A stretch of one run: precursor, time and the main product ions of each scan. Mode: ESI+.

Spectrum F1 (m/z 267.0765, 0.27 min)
100.1099 [8]; 101.9802 [10]; 121.0527 [10]; 123.0798 [9]; 134.0611 [10]; 134.9487 [9]; 136.0608 [13]; 147.0908 [7]; 149.0990 [8]; 154.9640 [8]; 155.0779 [8]; 159.0223 [9]; 161.0557 [9]; 167.9133 [10]; 176.0541 [8]; 177.0023 [7]; 184.0045 [11]; 184.9765 [8]; 187.0451 [7]; 188.1178 [7]; 195.9684 [7]; 202.2429 [13]; 203.0803 [30]; 204.0846 [11]; 207.0662 [8]; 207.1116 [8]; 224.9448 [10]; 225.0790 [7]; 228.0201 [10]; 248.1552 [9]; 257.0517 [7]; 257.7534 [8]; 265.0552 [8]; 265.1145 [13]; 265.1556 [8]; 267.0764 [100]

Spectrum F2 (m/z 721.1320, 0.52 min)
100.1113 [36]; 101.1109 [8]; 200.8997 [7]; 224.9748 [11]; 248.9954 [7]; 252.9349 [7]; 290.9201 [7]; 309.3527 [5]; 340.9402 [8]; 343.8866 [8]; 352.9474 [8]; 391.9691 [9]; 398.8191 [7]; 417.0741 [9]; 455.9760 [14]; 457.9648 [5]; 478.9726 [7]; 479.9868 [6]; 480.6620 [7]; 540.0178 [15]; 540.0724 [7]; 541.0132 [8]; 541.9913 [4]; 548.3267 [9]; 558.0186 [7]; 613.8629 [6]; 621.7288 [6]; 622.0262 [100]; 623.0397 [22]; 624.0366 [5]; 640.4951 [8]; 642.7678 [6]; 675.9882 [7]; 683.9760 [6]

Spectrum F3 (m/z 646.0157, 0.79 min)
184.9416 [8]; 210.9745 [14]; 212.1513 [6]; 256.8608 [11]; 348.3281 [5]; 357.8191 [9]; 404.7401 [13]; 406.9186 [9]; 459.8555 [6]; 474.8139 [11]; 478.8334 [7]; 587.3097 [8]; 588.6111 [8]; 602.0557 [6]; 607.2468 [5]; 644.0089 [100]; 644.0939 [15]

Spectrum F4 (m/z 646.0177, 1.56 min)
164.9797 [8]; 272.0332 [6]; 275.9554 [4]; 350.7552 [4]; 362.8568 [5]; 392.1307 [6]; 400.9261 [7]; 448.9152 [7]; 449.9603 [8]; 477.3342 [6]; 485.7574 [8]; 500.9100 [5]; 539.1909 [6]; 548.8672 [9]; 558.8833 [6]; 565.5717 [5]; 569.9862 [9]; 571.1685 [7]; 593.7783 [6]; 597.1884 [8]; 597.3245 [5]; 612.9033 [6]; 622.0316 [7]; 643.6689 [7]; 644.0100 [100]; 646.0140 [6]

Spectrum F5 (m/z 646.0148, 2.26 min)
230.0782 [7]; 365.2119 [6]; 390.3416 [7]; 392.7449 [6]; 400.8424 [7]; 412.8265 [7]; 439.0386 [6]; 514.8958 [5]; 530.8637 [4]; 535.0765 [6]; 539.2230 [5]; 540.8305 [8]; 550.7220 [8]; 625.1487 [6]; 643.6282 [8]; 643.8300 [12]; 644.0090 [100]; 644.1365 [7]

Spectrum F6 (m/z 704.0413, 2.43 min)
223.0886 [9]; 268.9795 [9]; 286.0112 [7]; 330.9683 [9]; 332.8624 [7]; 341.2231 [9]; 357.9057 [8]; 407.9218 [9]; 419.1066 [6]; 422.8262 [8]; 432.0773 [6]; 435.1860 [13]; 441.2239 [7]; 462.7583 [7]; 488.3544 [11]; 493.8698 [11]; 496.7897 [9]; 514.1204 [9]; 534.1711 [7]; 542.6165 [8]; 545.6816 [8]; 548.7972 [9]; 581.7829 [6]; 610.8282 [9]; 615.7905 [7]; 620.8768 [11]; 622.0364 [8]; 639.8868 [8]; 643.7746 [7]; 644.0093 [100]; 644.8796 [9]; 645.0095 [20]; 645.7028 [6]; 646.0070 [9]; 646.1423 [7]; 685.7086 [7]

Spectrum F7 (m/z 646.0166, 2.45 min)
342.9251 [5]; 371.8441 [4]; 378.2151 [4]; 381.9432 [8]; 393.8683 [5]; 434.9743 [4]; 469.3589 [5]; 475.8844 [4]; 476.8085 [7]; 496.8205 [4]; 512.8138 [4]; 527.0050 [3]; 589.1802 [5]; 602.0508 [4]; 607.4672 [3]; 642.4788 [5]; 643.8248 [5]; 643.9458 [11]; 644.0085 [100]; 644.4857 [3]

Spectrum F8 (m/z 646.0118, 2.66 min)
283.1374 [7]; 299.0319 [5]; 321.7572 [4]; 366.1318 [5]; 367.0491 [6]; 369.9836 [4]; 401.4396 [4]; 452.0287 [3]; 472.0545 [3]; 480.9106 [4]; 505.7798 [6]; 516.8734 [3]; 554.7365 [4]; 641.8543 [3]; 643.5577 [5]; 643.8956 [6]; 644.0086 [100]; 644.0920 [14]; 644.3950 [6]

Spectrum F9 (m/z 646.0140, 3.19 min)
165.0076 [8]; 239.9757 [6]; 265.0036 [5]; 319.0564 [6]; 321.1334 [7]; 331.2141 [7]; 360.9392 [10]; 362.7921 [6]; 364.1830 [6]; 388.9171 [7]; 393.3004 [7]; 398.7992 [8]; 401.9813 [6]; 416.2706 [5]; 418.0367 [8]; 425.0402 [8]; 429.9022 [4]; 438.8634 [6]; 441.7917 [5]; 513.8766 [8]; 533.0871 [8]; 565.9541 [5]; 566.5359 [7]; 573.7791 [6]; 598.6218 [4]; 609.7867 [10]; 631.7812 [4]; 634.0416 [4]; 644.0092 [100]; 646.0127 [8]

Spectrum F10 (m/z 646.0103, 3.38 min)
189.0788 [8]; 193.0989 [5]; 299.0454 [7]; 311.6960 [6]; 347.9867 [5]; 359.2417 [6]; 361.2564 [4]; 366.9041 [6]; 384.6635 [8]; 420.8131 [5]; 482.4198 [8]; 558.6713 [7]; 579.7274 [6]; 590.8749 [5]; 633.5761 [4]; 643.7438 [9]; 643.8851 [6]; 644.0081 [100]; 646.0144 [11]

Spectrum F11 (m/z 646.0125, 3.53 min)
149.0603 [10]; 156.1146 [9]; 225.1181 [7]; 235.0681 [7]; 235.0894 [5]; 241.0766 [6]; 274.2540 [5]; 288.8658 [6]; 291.1644 [7]; 300.9014 [8]; 316.9581 [11]; 331.9492 [6]; 334.9875 [8]; 380.7634 [9]; 382.8220 [5]; 403.9049 [7]; 404.9363 [5]; 444.8139 [12]; 480.3486 [8]; 480.9980 [9]; 499.9317 [6]; 518.9002 [8]; 550.6756 [9]; 556.6815 [7]; 568.3500 [4]; 605.0692 [5]; 621.4467 [5]; 643.8706 [7]; 644.0140 [100]; 644.0976 [7]; 646.0161 [6]

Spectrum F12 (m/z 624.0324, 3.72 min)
331.9544 [4]; 393.9690 [4]; 413.9747 [3]; 455.9873 [4]; 475.9922 [4]; 477.9884 [7]; 540.0071 [12]; 558.0134 [5]; 622.0289 [100]; 624.0330 [3]

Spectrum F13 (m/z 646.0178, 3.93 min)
212.1426 [8]; 213.1601 [8]; 242.1548 [9]; 252.9982 [6]; 328.0382 [7]; 331.2250 [9]; 332.9094 [8]; 408.9219 [5]; 435.5301 [11]; 440.9482 [5]; 465.7011 [8]; 467.3842 [4]; 483.1713 [11]; 501.0075 [7]; 507.7084 [5]; 513.8362 [8]; 525.0218 [8]; 546.7081 [10]; 549.8779 [9]; 557.1361 [9]; 586.9002 [10]; 611.1276 [8]; 623.9861 [10]; 634.3171 [7]; 644.0099 [100]; 644.0704 [14]; 644.1729 [9]; 646.0151 [8]

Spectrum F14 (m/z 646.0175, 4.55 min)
160.0357 [9]; 176.0121 [8]; 192.8974 [6]; 227.0548 [5]; 305.0388 [5]; 306.7569 [4]; 336.9548 [4]; 349.9847 [6]; 360.9543 [5]; 384.8507 [5]; 402.0530 [5]; 405.1801 [4]; 411.9019 [4]; 418.7076 [6]; 422.8014 [8]; 432.7839 [3]; 437.0746 [7]; 477.0646 [5]; 497.8312 [5]; 508.7838 [3]; 521.5885 [7]; 524.2250 [5]; 526.0151 [4]; 526.8361 [4]; 542.0746 [6]; 544.9339 [3]; 545.2402 [5]; 552.8044 [6]; 554.6708 [7]; 575.6854 [4]; 592.9788 [7]; 602.1727 [5]; 607.4034 [6]; 643.2801 [4]; 644.0077 [100]; 644.1144 [7]

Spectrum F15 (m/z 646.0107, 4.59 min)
187.0479 [9]; 204.9716 [10]; 254.1470 [7]; 268.9140 [7]; 344.8750 [4]; 364.4029 [10]; 380.8366 [5]; 476.8776 [7]; 477.9852 [5]; 540.8069 [6]; 547.6051 [8]; 550.1525 [4]; 552.9630 [6]; 554.7313 [6]; 560.7686 [6]; 564.9281 [7]; 576.5917 [7]; 577.0023 [7]; 607.2904 [4]; 609.1779 [8]; 611.0339 [9]; 644.0076 [100]; 644.0786 [13]; 644.3137 [5]; 646.0161 [4]

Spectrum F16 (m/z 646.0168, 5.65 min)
148.0354 [10]; 177.0025 [7]; 211.1305 [8]; 233.1943 [12]; 243.0124 [11]; 256.8672 [11]; 296.8119 [9]; 302.0161 [8]; 305.0291 [8]; 311.1735 [7]; 311.2507 [12]; 315.0392 [6]; 328.9137 [7]; 389.9254 [10]; 396.9001 [6]; 428.7079 [12]; 438.1643 [7]; 441.3407 [11]; 452.8150 [7]; 464.7665 [7]; 481.8658 [6]; 503.3686 [6]; 536.7562 [8]; 549.7055 [8]; 550.2975 [16]; 553.0710 [7]; 555.0034 [9]; 565.4153 [10]; 615.7903 [11]; 620.3419 [7]; 620.9014 [8]; 621.4464 [6]; 642.9072 [6]; 644.0128 [100]; 644.4606 [7]; 646.0257 [8]

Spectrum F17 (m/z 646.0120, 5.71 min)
85.9162 [3]; 247.9425 [6]; 276.9235 [5]; 296.9557 [5]; 301.1150 [6]; 332.9057 [6]; 342.1599 [6]; 350.8145 [6]; 369.7617 [4]; 399.0255 [5]; 417.9554 [9]; 426.6769 [5]; 457.3013 [5]; 506.9650 [3]; 514.9076 [4]; 515.7620 [7]; 538.7566 [6]; 569.4021 [4]; 571.0397 [4]; 583.6300 [4]; 588.8376 [8]; 599.4246 [6]; 602.1141 [4]; 615.0849 [4]; 644.0078 [100]; 644.0839 [7]; 644.1223 [5]; 644.1576 [13]

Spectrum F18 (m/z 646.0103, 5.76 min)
140.9936 [7]; 218.9895 [7]; 246.8827 [4]; 254.8259 [6]; 255.0954 [6]; 284.9096 [9]; 336.0834 [10]; 336.8163 [5]; 338.2954 [11]; 362.8832 [5]; 367.9179 [5]; 382.6780 [5]; 406.7904 [5]; 413.9299 [7]; 447.8375 [6]; 474.8791 [4]; 481.0371 [5]; 494.8730 [5]; 542.9823 [6]; 551.0067 [4]; 562.3943 [4]; 564.8058 [6]; 565.0185 [5]; 572.0714 [9]; 585.8511 [3]; 586.9005 [4]; 593.3616 [9]; 609.0166 [5]; 612.8195 [8]; 626.3123 [4]; 628.9468 [7]; 631.2171 [3]; 644.0096 [100]; 644.1075 [4]; 646.0095 [6]

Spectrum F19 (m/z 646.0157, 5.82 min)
222.9876 [6]; 224.0485 [12]; 244.1293 [7]; 308.8774 [11]; 312.1245 [8]; 316.8022 [6]; 330.0539 [9]; 349.1523 [8]; 357.1238 [7]; 420.8541 [8]; 429.2473 [9]; 431.2058 [8]; 434.4729 [6]; 504.6993 [5]; 508.2461 [9]; 508.5509 [7]; 512.1389 [6]; 516.5118 [5]; 518.4155 [5]; 519.7063 [10]; 528.7772 [6]; 549.9852 [10]; 550.7173 [7]; 574.8989 [7]; 576.3153 [6]; 590.8801 [8]; 594.7957 [7]; 600.9832 [7]; 609.9980 [5]; 611.9683 [9]; 622.4428 [7]; 639.3587 [8]; 643.4971 [5]; 644.0109 [100]; 644.0797 [23]; 646.0161 [12]

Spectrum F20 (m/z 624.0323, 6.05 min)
269.9330 [3]; 287.9473 [4]; 290.9267 [3]; 331.9499 [3]; 393.9683 [8]; 415.9706 [4]; 455.9879 [5]; 457.9877 [3]; 475.9912 [6]; 477.9852 [7]; 540.0048 [14]; 558.0168 [4]; 622.0280 [100]

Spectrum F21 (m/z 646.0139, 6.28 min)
130.9742 [9]; 192.8559 [8]; 213.1135 [8]; 230.9804 [6]; 235.0922 [8]; 267.0884 [9]; 288.8365 [5]; 294.9721 [8]; 322.8669 [8]; 356.8944 [9]; 372.9064 [6]; 373.0024 [4]; 381.7799 [6]; 422.6991 [6]; 422.8830 [7]; 461.0069 [8]; 470.8283 [6]; 496.7626 [7]; 511.1134 [5]; 522.0015 [8]; 530.0575 [6]; 546.7775 [8]; 556.7089 [6]; 628.1787 [4]; 643.0378 [5]; 643.6530 [5]; 644.0087 [100]; 644.1031 [8]; 646.0118 [18]

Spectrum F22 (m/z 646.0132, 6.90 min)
149.9400 [8]; 171.0264 [6]; 226.1151 [10]; 279.0876 [7]; 293.9759 [11]; 321.2365 [6]; 342.6635 [8]; 344.8823 [6]; 359.0531 [9]; 369.4557 [6]; 388.8306 [8]; 412.6726 [8]; 413.0199 [10]; 444.8551 [7]; 456.1285 [11]; 457.9346 [10]; 467.7191 [12]; 474.6619 [7]; 511.5897 [4]; 513.0970 [8]; 520.9754 [7]; 524.9940 [7]; 538.0459 [11]; 545.3512 [11]; 545.8527 [5]; 590.6862 [6]; 598.9279 [9]; 602.9676 [7]; 610.8274 [11]; 610.9944 [6]; 640.9575 [6]; 644.0090 [100]

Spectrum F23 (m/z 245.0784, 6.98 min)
78.0669 [4]; 79.9291 [5]; 115.0511 [7]; 120.0793 [4]; 124.0885 [16]; 154.0695 [5]; 172.0705 [7]; 200.9897 [6]; 205.9204 [4]; 208.9006 [6]; 230.9623 [6]; 245.0771 [100]

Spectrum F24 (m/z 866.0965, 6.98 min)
99.0111 [8]; 149.0408 [5]; 167.1955 [4]; 177.0552 [4]; 245.0780 [100]; 246.0789 [17]; 247.0871 [6]; 247.8579 [5]; 308.3429 [4]; 322.8740 [4]; 328.9387 [3]; 372.8757 [4]; 389.8701 [4]; 416.1974 [4]; 440.9146 [7]; 456.0140 [6]; 500.8649 [5]; 528.7174 [5]; 544.9522 [6]; 568.2925 [5]; 597.0177 [4]; 603.4462 [8]; 641.9041 [3]; 642.6548 [3]; 643.8698 [5]; 644.0154 [13]; 645.0085 [5]; 652.7678 [4]; 764.7736 [4]; 766.8034 [5]; 768.9627 [4]; 815.9120 [3]; 828.5947 [4]; 863.1366 [4]

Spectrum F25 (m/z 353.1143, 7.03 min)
129.0547 [14]; 130.0069 [15]; 149.0226 [52]; 150.0253 [12]; 160.9927 [13]; 162.0538 [15]; 168.0003 [26]; 168.9350 [13]; 177.0007 [23]; 186.0066 [15]; 186.0298 [25]; 188.0034 [17]; 193.8870 [14]; 195.0125 [83]; 196.0130 [13]; 196.0381 [12]; 204.0164 [27]; 204.9759 [13]; 210.0169 [11]; 214.0387 [12]; 223.0443 [30]; 225.0430 [12]; 226.0374 [14]; 228.0417 [14]; 232.0437 [14]; 236.2427 [14]; 237.0592 [13]; 241.0022 [11]; 242.0309 [13]; 245.0777 [17]; 251.0739 [100]; 253.0733 [13]; 261.0850 [11]; 266.0660 [13]; 273.9477 [12]; 336.0273 [11]

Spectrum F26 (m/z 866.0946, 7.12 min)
183.1374 [15]; 214.8786 [11]; 245.0765 [100]; 246.0799 [28]; 247.0777 [9]; 247.1231 [6]; 247.1668 [8]; 257.2367 [6]; 306.7742 [8]; 310.9209 [9]; 311.9207 [6]; 329.9995 [5]; 423.7256 [8]; 426.1268 [4]; 428.7406 [8]; 455.0764 [9]; 471.2641 [7]; 477.1035 [9]; 511.7833 [6]; 516.7374 [9]; 532.8713 [10]; 569.9523 [9]; 600.0670 [9]; 628.8366 [10]; 644.0018 [26]; 644.0917 [7]; 645.0204 [7]; 658.8716 [11]; 689.2731 [12]; 710.6934 [9]; 735.5706 [8]; 749.9650 [5]; 795.8121 [9]; 803.0907 [9]; 809.0561 [6]

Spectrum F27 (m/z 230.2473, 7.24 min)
131.0038 [11]; 137.9674 [13]; 141.0927 [7]; 145.0060 [11]; 159.1141 [15]; 160.9095 [14]; 163.9343 [6]; 168.9143 [12]; 172.1687 [11]; 176.1333 [5]; 177.9743 [12]; 186.9555 [11]; 188.8766 [11]; 196.9381 [9]; 200.0355 [11]; 209.9622 [8]; 212.2352 [12]; 217.0843 [34]; 222.8391 [12]; 230.2481 [100]

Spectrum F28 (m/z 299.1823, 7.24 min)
99.9847 [10]; 125.0950 [16]; 133.0985 [9]; 154.0128 [12]; 155.0854 [8]; 159.1191 [10]; 169.1547 [9]; 184.8847 [11]; 214.9049 [8]; 215.2022 [9]; 218.8393 [8]; 224.0901 [7]; 239.2434 [16]; 240.2375 [9]; 243.0340 [12]; 245.8466 [7]; 252.1293 [8]; 253.7258 [6]; 256.0393 [9]; 257.2461 [12]; 258.2484 [11]; 259.0796 [10]; 261.2246 [12]; 266.0661 [7]; 269.0151 [10]; 275.0246 [12]; 277.8429 [8]; 283.1740 [6]; 284.0109 [9]; 291.8327 [5]; 297.0515 [8]; 299.1800 [100]

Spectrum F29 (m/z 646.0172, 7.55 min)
140.0698 [10]; 211.8821 [10]; 240.0897 [9]; 256.8575 [7]; 266.8676 [10]; 277.1121 [8]; 299.0421 [13]; 301.0116 [7]; 313.2035 [8]; 329.0001 [10]; 345.1263 [7]; 363.0799 [5]; 375.0093 [11]; 382.9734 [15]; 400.9975 [5]; 454.7501 [9]; 461.1437 [8]; 515.2385 [10]; 535.8675 [13]; 548.1638 [11]; 550.7452 [6]; 553.9033 [10]; 562.0170 [6]; 564.0547 [10]; 568.8473 [6]; 568.8947 [11]; 578.9524 [11]; 587.0157 [11]; 591.9628 [7]; 602.9485 [9]; 605.0052 [6]; 621.9865 [8]; 627.0137 [10]; 642.0958 [11]; 643.8426 [7]; 644.0125 [100]

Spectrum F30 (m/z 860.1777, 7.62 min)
140.0651 [9]; 151.1328 [5]; 239.1616 [100]; 239.2312 [10]; 240.1651 [19]; 246.9076 [10]; 250.8055 [5]; 268.1519 [5]; 279.1211 [9]; 291.7854 [8]; 293.0839 [12]; 293.1418 [12]; 296.8085 [9]; 419.1960 [6]; 450.7489 [8]; 453.1831 [7]; 468.8725 [6]; 517.7233 [7]; 533.9505 [6]; 536.8529 [6]; 606.7718 [8]; 630.8375 [7]; 630.8724 [5]; 635.4642 [7]; 637.8065 [7]; 644.0081 [72]; 644.1326 [9]; 645.0121 [4]; 645.0612 [10]; 646.0057 [6]; 707.8298 [5]; 781.9885 [8]; 797.0307 [7]; 829.0359 [8]; 857.3245 [7]; 860.1788 [7]

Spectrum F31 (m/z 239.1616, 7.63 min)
83.9232 [8]; 123.0821 [8]; 128.1324 [10]; 135.0780 [7]; 136.0501 [5]; 144.0572 [6]; 160.1212 [8]; 168.9169 [8]; 175.1427 [5]; 181.1170 [8]; 198.0359 [9]; 213.9210 [9]; 235.7632 [7]; 237.1418 [15]; 239.1606 [100]

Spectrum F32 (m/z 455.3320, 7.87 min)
159.0087 [12]; 181.0397 [8]; 184.0746 [11]; 210.9570 [10]; 214.1041 [11]; 239.1626 [100]; 240.1670 [11]; 241.0669 [8]; 247.1136 [10]; 249.1207 [7]; 254.9462 [5]; 255.3113 [4]; 257.1473 [8]; 270.8832 [10]; 316.0134 [12]; 339.3195 [11]; 355.2251 [8]; 358.7594 [8]; 393.3277 [10]; 397.1413 [8]; 400.8579 [6]; 413.0038 [6]; 416.0959 [7]; 431.8123 [10]; 436.0443 [8]; 439.2630 [8]

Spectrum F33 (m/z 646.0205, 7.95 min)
169.0590 [13]; 177.0420 [8]; 258.2196 [7]; 268.9792 [9]; 288.8959 [10]; 288.9331 [8]; 327.1709 [12]; 331.0150 [8]; 351.7942 [8]; 355.9600 [11]; 372.1775 [6]; 375.1131 [7]; 377.1255 [9]; 399.1167 [8]; 409.1750 [6]; 418.9881 [6]; 475.7410 [7]; 477.0991 [12]; 479.8167 [7]; 519.8419 [7]; 531.0786 [10]; 535.8719 [5]; 556.7324 [5]; 574.9843 [9]; 576.6204 [6]; 576.8925 [6]; 589.4888 [10]; 591.0294 [9]; 602.0407 [6]; 623.9907 [8]; 626.0382 [6]; 643.1185 [9]; 644.0088 [100]; 644.3844 [11]

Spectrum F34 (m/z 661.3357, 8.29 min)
95.0501 [12]; 107.0503 [14]; 135.0811 [51]; 135.1289 [11]; 173.0935 [20]; 182.9491 [10]; 191.0383 [9]; 193.9618 [15]; 209.1180 [100]; 209.1507 [11]; 210.1241 [19]; 239.0159 [12]; 245.0805 [10]; 297.0379 [9]; 325.1752 [10]; 328.7690 [11]; 335.8573 [10]; 364.8623 [11]; 437.1910 [10]; 449.0243 [9]; 467.7022 [11]; 475.2557 [11]; 482.0488 [12]; 485.0300 [14]; 493.2552 [82]; 494.2586 [25]; 494.3157 [9]; 495.2719 [10]; 497.0420 [9]; 541.0660 [10]; 555.9308 [9]; 559.1648 [9]; 578.8423 [11]; 592.5239 [9]; 617.1819 [10]; 618.1946 [15]

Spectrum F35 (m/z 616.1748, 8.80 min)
164.9311 [8]; 265.0911 [6]; 319.7244 [6]; 321.1477 [6]; 375.8491 [8]; 433.2060 [7]; 458.0116 [7]; 468.1109 [6]; 469.1049 [6]; 485.1483 [6]; 488.7805 [6]; 498.1370 [11]; 513.1651 [5]; 518.2209 [5]; 521.1620 [7]; 524.3707 [5]; 533.5831 [7]; 536.9957 [6]; 539.7862 [7]; 541.1726 [6]; 543.1509 [5]; 548.5688 [5]; 551.1606 [6]; 555.1669 [15]; 556.1704 [5]; 557.1590 [70]; 558.1649 [25]; 559.1643 [9]; 575.9956 [6]; 590.5612 [5]; 595.2660 [6]; 595.8190 [7]; 596.5422 [5]; 607.9671 [5]; 614.1783 [5]; 616.1738 [100]

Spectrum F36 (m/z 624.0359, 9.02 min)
373.9579 [4]; 393.9720 [5]; 413.9748 [3]; 415.9713 [4]; 455.9916 [3]; 475.9949 [8]; 477.9887 [6]; 540.0050 [13]; 558.0149 [5]; 622.0277 [100]

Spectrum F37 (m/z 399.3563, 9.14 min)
115.9613 [7]; 134.9649 [6]; 145.0252 [10]; 165.8207 [10]; 167.0645 [8]; 185.1254 [7]; 213.1426 [8]; 219.1718 [7]; 229.9605 [5]; 271.0863 [10]; 282.0980 [8]; 296.2932 [100]; 297.0893 [8]; 297.2995 [21]; 297.7990 [15]; 323.8464 [5]; 333.9766 [7]; 337.0971 [6]; 359.1853 [6]; 379.0351 [10]; 379.3046 [10]; 380.3037 [6]; 381.3258 [9]; 381.8616 [10]; 397.3279 [5]; 399.3566 [11]

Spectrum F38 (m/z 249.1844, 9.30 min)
50.9572 [6]; 105.0708 [6]; 115.0705 [5]; 121.9184 [6]; 124.0857 [9]; 137.0570 [7]; 137.0771 [6]; 138.0634 [5]; 145.0445 [4]; 161.9048 [5]; 167.0415 [5]; 170.9149 [6]; 175.1088 [3]; 193.1225 [48]; 194.1265 [7]; 202.8657 [3]; 204.9406 [5]; 232.0909 [6]; 249.1841 [100]

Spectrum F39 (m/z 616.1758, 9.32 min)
201.0097 [8]; 232.9001 [8]; 273.0702 [8]; 274.9260 [8]; 293.1521 [7]; 298.2110 [9]; 317.1988 [9]; 318.2518 [9]; 332.9350 [7]; 333.2651 [11]; 343.0874 [11]; 373.9710 [8]; 413.9866 [9]; 498.1264 [9]; 498.1581 [25]; 498.2175 [13]; 499.1471 [12]; 502.0379 [10]; 515.1125 [8]; 529.3490 [8]; 533.0049 [12]; 542.5657 [11]; 543.1520 [16]; 554.7789 [10]; 555.1713 [23]; 556.1600 [9]; 557.1620 [80]; 557.2632 [17]; 558.1677 [24]; 559.5179 [9]; 581.7878 [8]; 595.1256 [8]; 598.1263 [9]; 607.7371 [10]; 614.1713 [8]; 616.1776 [100]

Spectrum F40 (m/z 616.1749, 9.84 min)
125.0950 [11]; 164.9208 [8]; 226.0465 [11]; 287.9474 [8]; 301.0771 [8]; 324.7449 [8]; 335.1982 [7]; 358.1086 [8]; 391.9651 [8]; 393.9827 [12]; 413.7073 [13]; 413.9822 [11]; 475.9840 [7]; 498.1437 [15]; 499.1588 [9]; 500.1580 [8]; 540.7008 [11]; 542.1578 [8]; 555.1742 [8]; 556.3433 [7]; 556.8592 [10]; 557.1642 [88]; 557.2654 [14]; 558.0044 [7]; 558.1714 [20]; 558.2486 [11]; 558.4882 [9]; 559.1614 [15]; 559.2060 [9]; 583.9951 [8]; 588.7991 [10]; 595.1591 [8]; 599.2250 [11]; 610.9113 [10]; 614.1714 [14]; 616.1741 [100]

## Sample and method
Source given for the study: mixed oral bacterial isolates
MS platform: maXis
Preparation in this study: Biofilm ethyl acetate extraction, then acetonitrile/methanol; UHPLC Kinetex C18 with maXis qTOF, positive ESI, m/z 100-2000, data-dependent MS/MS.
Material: biofilm extract
Medium: SHI medium with sucrose
Title: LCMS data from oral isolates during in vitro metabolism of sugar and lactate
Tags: oral bacteria
Repository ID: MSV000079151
